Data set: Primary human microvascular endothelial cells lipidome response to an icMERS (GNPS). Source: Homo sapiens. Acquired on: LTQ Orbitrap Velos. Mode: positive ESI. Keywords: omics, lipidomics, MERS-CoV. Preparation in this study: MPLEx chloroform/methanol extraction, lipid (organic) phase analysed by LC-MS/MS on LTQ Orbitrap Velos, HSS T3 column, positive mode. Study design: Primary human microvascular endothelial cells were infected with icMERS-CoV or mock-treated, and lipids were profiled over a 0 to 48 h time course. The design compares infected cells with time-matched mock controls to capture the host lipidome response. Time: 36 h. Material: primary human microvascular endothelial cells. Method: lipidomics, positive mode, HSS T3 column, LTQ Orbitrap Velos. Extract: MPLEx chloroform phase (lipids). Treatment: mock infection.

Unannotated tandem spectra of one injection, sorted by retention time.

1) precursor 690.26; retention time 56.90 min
strong (>30%): 184.0737
medium (5-30%): 326.2797 634.4069 578.3449 577.3462 549.5368 671.8250 633.4039 123.1176 483.8623 339.2890 325.2741 496.9541 638.9619
weak (<5%): 288.0230 335.2980 535.9575 404.4434 215.2005 610.9562 688.2236 122.9769

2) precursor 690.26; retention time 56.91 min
strong (>30%): 549.5443 672.6495 634.5028 633.5488 671.6383 364.3021 184.1002 365.2987
medium (5-30%): 673.6357 351.3786 352.3276 632.8854 654.7053 377.4009 391.3716 366.3535 433.4152 379.3329 376.3499 326.2323 378.3177 511.5414

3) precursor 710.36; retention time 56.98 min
strong (>30%): 692.8250 283.2191 267.3293 654.6361 691.7582 612.7111 667.5965 653.7177 297.3606 429.4007 675.7471 598.6490
medium (5-30%): 652.5742 666.7722 199.2398 693.7778 633.5712 536.3160 227.2302 661.8513 530.5863 523.7331

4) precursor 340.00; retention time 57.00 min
strong (>30%): 276.0433 130.9917
medium (5-30%): 196.9836 121.0195 218.9854 104.0163 91.0085 263.0110 124.0226
weak (<5%): 230.0205 168.9882 105.0244 216.9906 118.9925 309.9890

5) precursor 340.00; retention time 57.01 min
strong (>30%): 276.1046
medium (5-30%): 263.0331 219.0219 283.3467 124.0851 151.1708 197.0480 225.1779 325.1185 109.1252
weak (<5%): 106.9801 263.7074 280.3507 211.1002 130.9680 250.0897 177.2137 144.0203 331.1224 308.2198 125.1385 297.3481

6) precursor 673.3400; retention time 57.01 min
strong (>30%): 656.3755 655.6595 297.3009 296.3193
medium (5-30%): 512.4229 654.4995 295.3028 342.0992 484.4814 526.5267 637.8889 279.2731 511.4530 277.2566 638.7096 556.7766 342.9971 613.6364 341.0042
weak (<5%): 278.1815 525.7624 615.7958

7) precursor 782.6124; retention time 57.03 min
strong (>30%): 641.5572 184.0403 723.5038
medium (5-30%): 599.5284 739.4858 705.6440 706.6251
weak (<5%): 627.5638 340.2929 765.2570 642.1929 496.3712 500.3790

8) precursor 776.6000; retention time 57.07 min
strong (>30%): 390.3094 184.0915 387.3722
medium (5-30%): 758.6745 416.3336 185.1084 364.3443 635.6658 413.3558
weak (<5%): 591.6902 418.3734 361.3694 186.1810 510.3753 392.4448 388.3034 292.3535 391.3784

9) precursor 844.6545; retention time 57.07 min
strong (>30%): 281.2484 309.2795 184.0739
medium (5-30%): 95.0854
weak (<5%): 125.0001 659.5945 135.1171 97.1009 109.1010 121.1010 93.0695 119.0851 132.0045 107.0865 123.1170 395.3548 90.8606 411.0796 332.9117

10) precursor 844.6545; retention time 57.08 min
strong (>30%): 659.6873
medium (5-30%): 309.2577 281.2294 703.7367 786.6876
weak (<5%): 658.8296 184.0996 785.7186 657.6758 826.7532

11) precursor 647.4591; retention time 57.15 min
strong (>30%): 535.3345 591.3970
medium (5-30%): 647.4612
weak (<5%): 479.2727

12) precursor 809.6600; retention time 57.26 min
strong (>30%): 184.0775 750.5804
medium (5-30%): 749.5921 791.7039 626.7058 625.5824
weak (<5%): 185.1156 751.5979
